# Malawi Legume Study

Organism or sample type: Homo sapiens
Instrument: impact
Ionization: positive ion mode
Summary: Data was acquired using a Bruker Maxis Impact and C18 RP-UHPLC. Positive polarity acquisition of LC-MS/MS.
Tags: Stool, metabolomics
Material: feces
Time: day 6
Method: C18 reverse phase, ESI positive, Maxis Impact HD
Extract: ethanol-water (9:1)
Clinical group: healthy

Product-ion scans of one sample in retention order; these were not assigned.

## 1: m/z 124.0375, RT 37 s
{"mass": [79.041,83.059,85.015,106.981,124.041], "intensity": [41,67,75,59,100]}

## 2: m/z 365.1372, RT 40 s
{"mass": [117.094,131.973,140.987,146.958,189.164,191.177,193.021,196.900,197.038,204.077,211.021,226.878,227.038,231.981,243.094,247.110,252.046,267.033,301.144,306.011,319.037,320.165,329.008,336.077,339.228,359.250,363.118,363.307,365.140], "intensity": [9,7,6,8,6,5,7,8,5,7,6,5,7,8,7,9,6,8,7,15,6,6,6,7,9,5,5,6,100]}

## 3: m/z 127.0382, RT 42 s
{"mass": [81.033,84.962,85.063,102.968,114.026,127.040], "intensity": [6,12,4,7,6,100]}

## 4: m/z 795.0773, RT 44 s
{"mass": [174.057,196.036,275.989,306.944,323.053,327.924,337.104,390.006,395.161,403.979,405.006,443.425,451.250,473.415,484.509,486.866,492.054,499.377,500.831,510.395,523.701,548.019,591.077,595.927,617.852,620.864,622.065,623.023,630.870,643.736,644.010,653.103,670.937,689.861,725.520,758.018], "intensity": [9,7,7,6,10,6,7,10,6,8,7,10,6,15,9,6,6,8,9,9,7,7,8,9,8,13,9,8,6,7,100,10,6,10,10,9]}

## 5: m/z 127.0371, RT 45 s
{"mass": [84.961,98.059,102.948,102.972,108.041,109.061,110.006,110.031,120.982,127.039], "intensity": [19,5,4,5,7,6,6,4,11,100]}

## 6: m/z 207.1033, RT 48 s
{"mass": [93.018,105.015,105.034,123.033,124.083,148.084,148.999,160.928,165.119,167.020,193.099,200.993], "intensity": [30,26,100,35,24,44,26,22,20,30,20,28]}

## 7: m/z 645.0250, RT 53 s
{"mass": [212.916,270.107,315.130,325.188,333.186,335.223,337.084,352.920,398.998,415.139,423.110,430.523,464.188,487.561,490.056,491.019,495.821,507.045,512.428,523.148,564.421,584.950,599.047,604.486,622.042,641.513,645.018], "intensity": [31,20,21,31,22,57,22,30,20,26,31,35,23,26,21,20,26,25,32,23,32,27,25,23,20,22,100]}

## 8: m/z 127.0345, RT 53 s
{"mass": [81.036,84.045,84.958,102.966,109.028,117.940], "intensity": [15,22,100,16,29,15]}

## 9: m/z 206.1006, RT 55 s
{"mass": [118.067,130.068,132.083,144.079,146.060,159.093,170.057,188.071,189.074,190.075], "intensity": [17,4,6,6,34,4,4,100,6,5]}

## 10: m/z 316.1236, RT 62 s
{"mass": [105.034,149.059,150.062], "intensity": [17,100,21]}

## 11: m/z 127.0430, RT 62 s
{"mass": [81.071,84.960,102.971,127.040], "intensity": [4,35,8,100]}

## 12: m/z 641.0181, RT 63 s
{"mass": [169.045,269.964,274.994,278.346,283.189,286.802,314.942,336.889,339.193,374.970,409.067,415.088,415.987,423.112,437.279,449.150,471.967,475.999,481.253,484.943,498.014,517.991,523.914,555.865,558.567,564.066,567.130,602.616], "intensity": [78,67,56,78,89,53,75,44,56,75,92,53,44,53,69,67,83,50,53,83,83,50,89,81,67,69,86,100]}

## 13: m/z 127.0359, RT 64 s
{"mass": [81.034,82.068,84.961,86.097,97.027,102.969,108.043,109.027,109.998,110.046,110.064,116.962,118.940,127.039], "intensity": [4,9,18,3,3,14,5,2,3,2,2,3,2,100]}

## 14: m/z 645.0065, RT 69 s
{"mass": [83.022,149.068,259.063,267.047,275.048,307.100,310.026,321.733,330.103,330.356,331.956,337.155,354.866,383.918,391.169,404.837,408.927,423.469,445.933,479.008,492.851,493.872,503.208,508.954,530.893,573.688,607.212,641.064,641.503,645.010], "intensity": [17,19,26,16,26,20,21,17,17,31,18,17,19,21,19,18,18,17,23,24,18,24,18,17,34,40,15,16,18,100]}

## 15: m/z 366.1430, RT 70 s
{"mass": [92.113,177.016,208.994,215.087,219.128,220.929,227.067,239.126,240.039,263.046,284.160,285.101,300.909,308.891,312.927,314.187,318.002,331.211,336.934,337.200,346.990,357.838,366.142], "intensity": [32,28,25,44,51,30,27,39,39,23,20,27,34,35,34,40,22,32,43,29,29,20,100]}

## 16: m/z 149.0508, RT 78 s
{"mass": [97.994,105.036,115.006,122.024,126.866,130.008,130.083,132.004,146.030], "intensity": [18,100,16,12,21,13,41,36,15]}

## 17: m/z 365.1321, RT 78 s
{"mass": [113.095,125.031,155.971,158.998,174.006,197.076,217.992,236.022,240.911,243.005,267.046,281.164,287.036,297.132,305.170,316.961,326.074,335.195,337.057,345.203,355.223,358.395,360.828,363.217,365.135], "intensity": [6,6,5,7,7,5,5,8,7,6,5,8,6,9,5,5,7,6,5,8,6,7,5,12,100]}

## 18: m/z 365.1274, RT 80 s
{"mass": [167.042,173.968,197.074,215.097,233.871,233.954,253.047,253.096,273.887,294.049,301.950,311.023,314.115,314.950,336.123,340.234,341.000,363.180], "intensity": [68,51,49,76,49,44,98,56,100,66,44,56,49,59,66,66,44,68]}

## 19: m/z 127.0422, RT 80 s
{"mass": [81.036,82.026,84.959,90.948,102.970,108.041,109.024,109.045,115.028,116.957,120.983,127.039], "intensity": [7,4,17,4,5,3,6,3,4,3,4,100]}

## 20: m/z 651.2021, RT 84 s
{"mass": [337.056,337.106,338.111,339.106,347.097], "intensity": [4,100,14,14,4]}

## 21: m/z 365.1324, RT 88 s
{"mass": [160.043,189.000,215.084,220.028,232.978,239.948,246.095,269.062,322.911,340.007,343.797,347.120,349.126,355.006,365.137], "intensity": [7,6,11,4,6,8,6,4,4,3,4,3,4,4,100]}

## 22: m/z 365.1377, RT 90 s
{"mass": [99.120,123.081,140.920,145.019,150.026,160.041,161.127,177.024,198.938,202.945,207.018,215.085,243.096,245.071,263.074,271.966,307.109,311.937,337.155,337.201,340.223,354.852,363.205], "intensity": [46,43,52,39,61,100,31,48,56,57,37,48,39,37,31,35,33,37,37,46,56,67,50]}

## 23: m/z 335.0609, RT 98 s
{"mass": [128.075,130.979,144.124,150.064,151.064,160.029,171.036,183.078,192.025,214.964,215.873,232.212,232.892,240.976,244.977,248.038,249.048,258.017,264.007,265.026,267.981,293.054,313.137,316.949,317.052,333.216,335.066], "intensity": [7,7,10,30,8,7,8,9,9,11,9,12,9,11,11,7,13,17,7,9,7,7,14,8,9,7,100]}

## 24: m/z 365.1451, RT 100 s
{"mass": [175.107,204.935,220.962,227.928,230.937,243.899,245.036,248.959,250.000,255.977,270.908,313.095,341.371,350.207,352.163,353.041], "intensity": [85,73,52,61,88,52,76,52,61,58,85,88,97,61,100,91]}

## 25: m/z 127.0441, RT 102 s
{"mass": [81.067,84.961,102.971,110.058,117.958], "intensity": [11,100,13,15,12]}

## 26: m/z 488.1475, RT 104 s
{"mass": [105.033,107.048,122.060,159.038,178.034,186.914,191.096,217.065,228.894,235.079,243.046,246.939,305.096,317.151,320.895,324.939,327.090,331.077,338.083,340.237,349.086,350.077,359.910,362.038,385.164,396.888,400.877,404.016,413.472,427.108,427.143,427.472,444.159,457.067,469.857,486.113], "intensity": [8,13,7,7,9,8,9,9,10,12,8,8,20,6,6,7,10,7,6,9,100,22,7,6,8,6,7,9,6,6,16,13,6,12,9,6]}

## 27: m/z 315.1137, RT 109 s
{"mass": [105.034,149.060,150.062], "intensity": [11,100,11]}

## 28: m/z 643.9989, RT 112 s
{"mass": [208.958,216.033,238.034,280.930,285.988,309.021,329.338,331.715,338.940,340.985,342.992,344.856,365.134,408.060,416.972,420.202,444.102,448.076,469.451,471.063,477.844,480.077,480.481,484.721,490.067,502.778,526.049,549.921,570.156,598.537,602.027,609.303,621.975,628.093,640.960,641.010], "intensity": [55,50,48,100,62,50,55,48,55,81,69,45,57,48,98,45,76,48,62,48,59,83,71,64,62,50,67,55,50,74,64,52,48,57,67,81]}

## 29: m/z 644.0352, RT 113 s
{"mass": [143.995,162.917,205.953,237.095,251.918,257.015,258.887,284.982,286.902,291.033,301.961,327.921,330.067,334.100,338.109,341.986,360.993,361.087,363.436,393.209,408.093,452.145,457.980,470.949,479.071,491.494,501.992,512.820,564.941,567.843,567.888,580.941,602.011,609.223,632.309,642.016], "intensity": [48,43,68,41,39,57,57,45,52,52,39,55,52,68,43,50,55,86,75,100,86,39,64,45,82,48,41,36,59,41,43,48,41,55,36,45]}

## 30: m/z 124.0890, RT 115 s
{"mass": [84.959,124.087], "intensity": [9,100]}
